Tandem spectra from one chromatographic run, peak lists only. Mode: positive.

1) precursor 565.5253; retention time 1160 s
95.089:5 118.085:4 119.120:5 176.081:5 195.093:4 224.132:5 240.131:6 251.039:4 253.108:5 269.148:6 275.170:4 280.290:4 281.291:17 282.278:80 282.332:5 283.281:20 296.307:4 299.305:24 300.310:8 308.123:4 309.329:18 310.239:4 310.309:100 311.317:28 314.024:4 327.337:19 328.338:7 372.147:4 387.202:4 395.251:4 425.204:4 451.247:5 521.267:5 563.264:5 563.372:7 563.586:5

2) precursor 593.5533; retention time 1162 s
99.046:6 115.076:4 120.102:4 123.042:5 129.110:5 175.075:9 179.070:4 198.045:4 222.085:4 233.119:5 237.023:6 255.004:4 257.932:5 282.276:7 293.225:6 301.070:4 309.326:26 310.309:100 311.319:20 311.988:5 320.225:5 321.251:7 327.336:25 336.213:4 338.343:8 340.129:5 340.352:5 378.077:4 407.152:5 431.186:4 487.304:4 547.283:6 577.115:4 590.332:4 590.493:7 591.426:4

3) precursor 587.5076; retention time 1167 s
115.073:29 121.067:36 121.098:34 123.044:35 149.128:32 151.073:35 155.048:46 173.075:100 175.110:54 181.082:32 211.095:31 253.142:31 281.057:34 285.172:34 287.149:42 303.072:39 305.141:46 310.317:29 329.162:30 337.106:30 348.153:34 352.166:42 354.295:36 391.244:34 395.200:42 402.168:32 405.334:29 412.283:30 441.204:42 451.383:40 472.291:35 548.378:40 585.280:59 585.355:55 585.510:40 585.914:34

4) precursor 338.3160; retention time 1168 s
95.085:54 97.057:40 100.072:35 107.085:28 111.072:38 114.093:65 125.020:36 128.106:32 135.121:29 150.136:30 163.147:48 166.164:44 170.154:30 176.082:37 203.150:36 218.116:37 224.091:30 224.125:37 226.213:33 228.018:29 232.041:31 240.234:31 248.005:34 249.183:53 254.134:29 263.164:33 273.146:29 277.102:46 279.153:41 293.185:34 310.196:34 320.246:35 321.315:100

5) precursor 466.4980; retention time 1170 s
95.086:54 109.100:66 126.052:49 151.080:63 161.135:53 172.030:44 177.166:49 183.105:58 187.147:55 193.028:41 193.075:45 196.079:46 211.030:68 213.158:45 214.023:44 217.095:44 227.022:40 228.017:48 233.007:47 239.153:100 247.021:42 256.188:44 283.255:49 285.799:48 293.217:42 294.271:92 312.248:53 323.064:42 333.151:42 402.180:48 423.220:46 426.334:49 428.243:50 431.820:40 433.207:42 464.254:51

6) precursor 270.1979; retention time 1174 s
99.083:5 112.075:5 121.077:4 124.092:4 126.090:10 138.094:10 139.073:6 140.105:11 141.089:5 142.055:5 149.123:5 150.094:6 160.119:5 167.116:13 168.101:32 168.128:7 168.983:5 169.097:6 183.121:5 188.083:4 193.096:4 195.137:5 196.098:4 204.101:5 207.149:20 225.158:100 226.161:22 230.137:12 252.151:6 255.155:4

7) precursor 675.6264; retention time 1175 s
95.085:4 97.064:5 97.103:8 108.090:4 109.099:6 111.078:4 111.115:7 114.092:9 122.102:4 135.116:13 140.071:4 149.135:7 153.130:7 163.146:4 177.088:4 178.171:7 184.166:6 205.195:7 212.202:5 219.210:4 221.223:4 233.223:5 247.248:4 282.277:10 303.304:21 304.307:7 321.319:19 322.313:12 336.975:4 338.340:100 339.274:4 339.345:33 340.353:5 353.235:4 403.293:6 421.323:6

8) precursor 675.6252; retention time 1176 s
95.086:4 107.090:5 111.117:8 114.089:7 121.102:4 123.115:4 135.116:7 142.122:8 149.132:3 153.127:3 156.137:5 163.156:3 170.155:4 177.162:4 184.170:3 191.173:4 226.221:6 233.222:4 240.239:3 254.245:8 279.151:3 282.278:5 303.307:18 304.305:4 305.310:3 321.315:34 322.318:6 329.127:3 337.207:3 337.243:5 338.342:100 339.200:3 339.344:27 340.355:8 403.298:4 615.575:3

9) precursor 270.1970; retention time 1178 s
98.057:6 110.896:6 112.075:6 122.095:6 126.088:5 138.095:5 139.067:7 140.105:14 145.079:5 152.080:6 155.066:5 159.118:9 167.117:17 168.103:19 169.091:6 179.120:5 207.149:15 211.091:8 211.114:5 211.197:4 212.127:8 215.882:6 224.132:10 225.075:4 225.159:100 225.213:5 226.139:20 226.161:20 227.147:4 230.133:7 268.121:4

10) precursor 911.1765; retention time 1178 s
103.078:7 103.122:7 104.076:5 109.144:4 111.041:3 137.072:4 168.060:4 179.102:4 183.104:4 197.087:4 253.117:4 279.154:4 295.116:4 308.260:7 349.008:4 396.218:5 403.028:4 403.275:6 409.212:5 462.164:4 477.175:4 491.329:4 496.340:4 500.219:4 501.248:4 554.011:100 555.015:15 565.154:4 642.056:4 660.536:3 675.541:5 691.518:3 725.024:4 881.447:6 908.469:5 909.406:11

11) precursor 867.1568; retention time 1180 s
103.084:9 109.083:8 151.050:6 163.112:7 177.155:6 185.078:5 186.087:6 191.082:7 203.137:7 209.075:6 216.152:6 233.114:7 269.129:6 307.109:7 317.166:7 324.031:6 349.312:7 354.160:6 357.155:11 381.291:9 423.118:6 453.276:7 455.190:6 501.182:7 517.398:7 532.487:6 554.008:100 555.012:18 556.009:8 616.388:7 642.065:9 686.083:7 765.511:8 850.148:5 850.184:7 864.669:8

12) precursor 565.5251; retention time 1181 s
95.081:3 101.055:3 109.063:2 123.042:5 182.064:3 183.140:3 199.148:3 210.153:3 217.049:3 229.054:4 237.103:3 270.186:3 281.297:19 282.278:100 283.282:18 299.303:13 300.301:5 301.313:3 305.167:3 309.326:23 310.274:4 310.308:94 311.315:13 312.320:5 321.924:3 322.314:3 323.158:3 327.334:20 328.335:3 360.319:3 395.171:4 398.134:3 451.215:4 477.206:4 510.528:3 563.451:3

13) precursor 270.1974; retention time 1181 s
98.058:30 123.046:6 124.075:10 125.096:6 125.114:9 139.078:8 140.105:21 141.111:5 167.071:5 167.119:31 168.102:41 169.087:15 177.087:6 179.113:10 180.096:5 182.114:12 207.151:26 208.160:9 211.070:8 213.167:6 224.110:6 224.137:12 225.159:100 226.159:18 229.162:9

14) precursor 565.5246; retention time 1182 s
109.101:3 123.115:2 154.967:3 181.082:2 183.098:3 193.010:2 197.080:3 229.050:4 253.104:2 267.120:5 281.292:16 282.278:100 283.283:16 295.110:2 299.305:21 300.270:2 300.312:8 309.168:2 309.325:14 310.311:83 311.316:28 312.313:4 327.335:18 328.341:5 337.156:2 360.320:4 419.991:2 563.358:3

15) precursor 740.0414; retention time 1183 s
112.049:20 131.072:17 141.048:31 157.085:18 177.029:17 182.105:17 185.076:44 197.055:21 197.082:27 203.092:17 210.074:22 219.059:17 237.101:25 242.135:100 243.133:17 251.082:17 265.103:17 277.090:19 289.102:17 297.127:17 330.937:17 347.114:19 355.081:20 419.317:18 425.170:18 441.006:19 461.323:20 496.998:24 511.171:21 556.008:22 575.427:19 613.293:18 673.519:20 698.487:18 737.499:30 737.715:25

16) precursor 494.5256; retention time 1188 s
121.062:47 135.080:48 155.137:47 165.997:69 173.080:62 174.013:46 182.096:73 223.096:57 235.129:56 236.123:54 237.105:59 237.126:57 275.157:63 294.169:68 308.153:46 311.234:74 319.229:70 325.255:48 331.215:70 355.439:70 358.308:50 381.997:50 408.324:46 441.800:100 447.343:48 459.803:51 491.319:51 491.394:53

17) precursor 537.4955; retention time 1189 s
142.135:4 143.027:4 183.065:4 191.096:4 195.101:7 196.080:7 197.190:4 225.045:5 225.074:4 230.048:4 235.078:4 237.113:5 254.244:7 267.035:5 268.260:4 272.276:4 281.293:20 282.278:100 283.034:7 283.284:9 284.035:7 284.286:4 295.183:4 299.060:5 299.311:18 301.041:5 310.312:6 323.052:4 341.162:5 358.202:4 378.109:4 409.191:5 409.319:5 485.302:4 519.310:4 535.365:7

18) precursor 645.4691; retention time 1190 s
97.067:11 113.064:13 125.028:13 128.956:14 131.088:11 154.087:10 165.024:10 174.976:10 177.165:15 215.982:13 225.126:10 231.049:11 233.180:11 235.121:11 256.153:10 267.101:12 287.160:13 305.243:18 334.978:13 343.225:15 353.171:11 361.151:13 383.115:12 383.157:12 387.298:100 388.302:38 389.318:11 415.104:11 433.328:10 456.189:10 587.453:13 587.538:48 588.549:29 643.435:13 643.495:12 643.601:26

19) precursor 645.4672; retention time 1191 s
106.951:11 131.081:14 132.985:11 145.088:11 149.132:13 153.049:10 160.988:11 174.970:19 177.109:14 197.116:12 227.027:13 249.069:10 269.155:13 303.148:10 351.178:13 367.212:11 385.180:10 387.298:100 387.414:12 388.305:34 389.307:20 395.265:12 412.212:11 418.996:11 425.211:11 451.257:10 490.374:12 497.269:10 559.371:17 585.500:12 587.554:67 588.528:11 589.539:15 643.410:10 643.526:19 643.597:12

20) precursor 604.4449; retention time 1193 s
99.042:23 131.088:30 136.008:30 156.104:24 165.170:25 179.065:27 193.083:29 233.116:29 247.058:39 261.154:29 264.991:25 267.005:23 269.135:23 273.256:24 289.134:25 291.123:38 295.127:24 321.174:24 329.172:27 341.154:45 345.271:25 348.218:27 348.257:43 362.266:100 371.218:24 385.108:28 402.258:24 454.249:24 543.418:23 555.385:27 559.405:24 601.451:43 601.533:52 601.567:92 602.475:25 602.566:39

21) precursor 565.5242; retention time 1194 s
181.082:2 281.292:16 282.277:86 283.282:27 299.305:16 300.304:2 301.176:2 309.325:19 310.309:100 311.313:24 327.335:16 328.338:5

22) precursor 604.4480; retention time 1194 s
97.067:15 115.077:18 157.133:13 162.049:15 165.000:14 187.099:18 189.093:18 194.119:17 264.940:17 269.145:23 277.102:12 281.126:17 291.161:12 293.096:12 295.086:14 316.954:13 326.271:19 333.131:13 362.269:100 363.273:30 368.217:13 371.234:14 406.188:13 414.284:12 465.260:13 487.226:12 541.395:13 549.347:12 557.418:15 557.501:13 571.561:13 581.438:14 601.548:44 602.381:14 602.534:13 602.572:31

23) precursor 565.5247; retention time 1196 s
219.134:2 223.098:2 281.293:8 282.278:99 283.282:17 299.306:24 300.307:5 301.315:2 309.324:17 310.310:100 311.313:25 327.336:18 328.338:7 403.257:2

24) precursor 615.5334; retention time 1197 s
97.063:60 107.068:63 117.088:49 131.008:42 139.074:54 151.071:43 164.990:51 171.066:51 177.123:44 216.983:42 247.211:52 251.042:49 254.110:60 255.232:51 281.142:44 285.144:41 291.237:46 308.033:44 313.126:42 321.131:53 324.130:58 325.169:57 335.216:63 355.134:49 362.345:51 389.199:47 415.246:54 445.097:40 458.997:47 460.232:53 479.301:53 497.356:53 498.027:41 591.326:45 613.453:42 613.554:100

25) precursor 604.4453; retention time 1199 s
123.046:16 132.987:13 139.078:15 147.009:16 164.993:16 165.058:14 176.076:18 179.105:15 181.084:15 190.047:14 200.857:15 203.063:16 205.045:18 216.915:12 259.125:19 307.121:18 315.062:14 322.313:14 331.974:15 362.265:100 363.271:54 368.111:15 369.205:12 377.236:18 383.193:13 391.164:14 404.843:14 426.228:13 451.340:13 468.246:13 485.377:18 556.487:13 557.500:16 601.469:22 601.550:17 602.562:33

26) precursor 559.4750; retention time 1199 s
131.008:77 158.965:89 162.042:70 167.144:54 181.083:66 200.870:52 204.987:58 223.065:89 223.097:58 225.041:100 239.128:55 247.093:58 251.123:72 261.139:55 270.294:53 270.973:93 286.036:58 286.180:65 292.961:66 299.067:63 301.063:72 304.987:66 333.130:56 355.189:64 357.068:100 358.064:67 386.272:80 403.278:57 410.989:52 419.975:68 457.256:63 500.243:65 500.299:58 517.278:53 544.392:63 557.497:61

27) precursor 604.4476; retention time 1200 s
149.133:11 151.019:10 158.062:11 158.950:10 177.086:11 198.859:13 205.044:14 206.891:10 207.103:10 213.117:12 222.971:11 230.940:13 247.125:12 256.822:10 277.073:15 278.066:13 307.216:11 316.029:11 317.217:11 327.188:10 355.130:13 359.180:10 362.266:100 362.382:11 363.274:14 388.305:11 447.393:13 455.173:11 462.316:10 479.221:13 512.401:21 566.392:11 601.465:11 601.555:29 602.486:10 602.551:17

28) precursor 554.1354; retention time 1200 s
101.072:11 125.020:7 137.056:8 149.066:7 207.026:7 223.063:90 224.056:9 225.042:47 226.040:12 227.036:19 237.104:10 237.223:7 245.027:6 267.007:12 281.052:19 283.039:7 285.010:48 299.061:77 300.059:18 301.058:25 303.020:22 312.246:9 330.254:6 355.070:100 356.067:48 357.068:26 359.023:12 371.103:14 373.071:12 373.106:6 374.085:7 535.388:6 551.289:8 551.628:17 552.309:11 552.633:7

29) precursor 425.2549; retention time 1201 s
110.105:27 122.039:29 131.007:26 153.087:27 161.024:28 162.048:39 180.102:39 186.120:26 189.012:27 195.102:25 209.755:29 219.012:49 225.078:25 235.134:26 237.107:40 251.037:26 253.142:27 263.071:32 265.151:29 269.101:28 281.166:25 295.148:29 298.169:100 301.150:27 307.111:26 325.166:26 327.248:25 360.241:35 363.347:33 365.072:25 367.219:27 379.210:28 381.190:25 382.235:82 383.230:29 423.259:25

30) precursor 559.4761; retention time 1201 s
122.077:33 126.086:35 131.034:30 131.067:39 134.997:44 137.053:39 155.063:35 158.946:28 159.067:29 199.994:34 209.081:48 216.927:61 224.904:32 225.043:31 226.064:28 226.947:30 242.967:30 249.004:34 251.032:68 279.147:30 285.059:52 294.134:45 300.066:32 301.058:49 305.138:49 310.977:29 329.094:30 331.147:30 355.074:49 357.067:96 358.065:100 383.008:30 407.141:34 446.265:29 557.397:56 557.440:53

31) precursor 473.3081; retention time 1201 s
110.105:18 132.971:17 136.048:16 147.007:15 164.992:14 165.009:18 165.997:15 177.122:13 179.183:13 193.086:14 195.113:13 201.020:16 208.890:13 224.880:19 289.177:14 295.122:16 297.139:13 297.240:14 323.147:13 345.223:18 346.230:13 355.139:16 355.170:14 375.291:18 403.282:14 407.194:14 429.274:17 430.176:13 430.337:13 471.281:14 471.330:100

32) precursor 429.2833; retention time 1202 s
109.103:19 135.081:26 137.073:37 145.058:20 167.108:16 181.080:20 195.101:17 215.066:20 237.121:18 239.093:17 249.157:17 256.121:25 280.154:19 283.130:23 297.076:24 298.174:36 299.169:36 303.187:16 310.135:16 315.030:18 335.118:17 343.219:27 364.218:22 371.135:16 388.368:22 427.175:20 427.299:100

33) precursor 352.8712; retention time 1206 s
104.990:42 131.007:32 137.058:37 164.079:42 164.994:47 165.024:36 196.100:32 216.099:35 218.920:46 219.132:42 226.949:100 235.094:47 247.003:43 251.091:35 251.116:39 279.113:46 284.143:38 284.186:65 293.084:42 293.134:37 295.167:33 307.169:91 310.237:40 319.084:49 333.200:32 351.205:45 351.233:59 351.299:38 351.338:34

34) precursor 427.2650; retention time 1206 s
116.920:37 123.045:50 127.078:43 132.987:36 158.963:100 177.043:39 181.086:58 189.127:34 198.016:38 219.066:32 221.102:31 232.064:35 237.114:61 239.087:38 268.146:33 270.169:32 271.170:48 295.151:34 298.168:97 299.161:39 301.006:41 312.147:32 361.274:28 382.230:52 382.280:73 383.134:29 383.339:29 409.286:53 424.445:74 425.469:51

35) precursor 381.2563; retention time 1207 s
110.063:6 124.058:5 126.088:12 149.094:6 157.132:21 164.991:7 176.067:8 178.122:6 179.084:6 180.104:16 182.122:7 193.081:5 206.128:12 208.100:9 225.175:6 234.113:23 236.134:13 261.159:6 279.171:25 291.168:100 292.172:23 293.163:6 293.185:5 298.302:6 315.184:5 322.227:11 336.224:78 337.230:12 338.237:6 379.202:5

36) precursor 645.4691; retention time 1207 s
123.038:8 131.088:8 156.995:9 158.979:10 170.983:9 176.068:9 193.084:11 194.089:7 226.957:10 228.958:8 247.120:7 251.029:11 267.130:10 268.004:7 273.228:8 283.115:7 286.173:8 300.975:13 303.183:7 319.255:7 337.139:7 346.889:7 395.298:8 403.293:100 404.296:17 405.288:14 419.193:7 424.987:7 454.785:11 454.846:8 470.989:7 587.557:43 641.904:7 642.388:8 643.617:10 643.781:7

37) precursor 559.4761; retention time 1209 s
115.076:6 119.019:6 141.094:5 153.091:7 158.963:42 162.048:10 164.997:7 173.075:8 175.030:5 176.063:6 197.074:7 197.101:5 203.143:5 213.986:5 215.023:7 215.136:6 216.922:57 218.916:22 224.056:5 226.950:100 258.191:8 258.996:6 261.032:7 287.154:5 305.160:6 314.205:6 316.270:5 325.159:5 352.900:5 355.969:5 378.948:5 485.298:5 489.052:5 531.293:5 556.385:5 557.490:11

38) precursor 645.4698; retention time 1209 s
149.017:5 158.963:9 189.049:4 191.033:5 195.049:4 195.128:5 218.921:4 226.948:8 243.946:5 246.951:5 266.166:5 268.968:6 303.153:5 317.006:4 329.310:5 387.299:4 389.248:5 403.295:100 404.303:24 404.902:6 405.261:4 405.301:5 411.089:5 411.235:7 455.011:6 463.269:5 577.005:5 587.550:20 588.612:4 589.556:5 600.514:5 609.507:7 611.871:5 628.452:6 643.530:5 643.601:15

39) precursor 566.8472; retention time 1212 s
96.917:2 158.963:47 181.127:2 219.097:2 226.951:80 227.954:3 245.074:2 278.139:2 281.298:13 282.278:100 283.280:17 284.282:3 299.307:18 301.906:2 309.324:13 310.309:90 311.314:25 327.336:22 328.342:4 362.930:3

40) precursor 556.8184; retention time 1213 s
111.115:5 147.108:7 150.933:7 154.128:7 158.962:100 176.072:7 177.108:6 191.142:6 216.921:52 218.074:7 218.920:34 221.144:7 223.074:5 225.046:6 226.950:68 227.955:15 237.222:5 238.092:5 249.105:7 251.024:8 284.149:6 285.080:7 286.035:6 286.910:6 304.898:6 345.187:7 352.904:11 381.187:6 424.176:8 451.262:6 513.141:5 513.489:6 553.847:6 554.366:42 554.496:8 554.869:49

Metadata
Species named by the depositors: Colostethus panamansis
Mass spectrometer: maXis
Setting: dorsal skin
Medium: R2A broth
Extract: ethyl acetate
Study: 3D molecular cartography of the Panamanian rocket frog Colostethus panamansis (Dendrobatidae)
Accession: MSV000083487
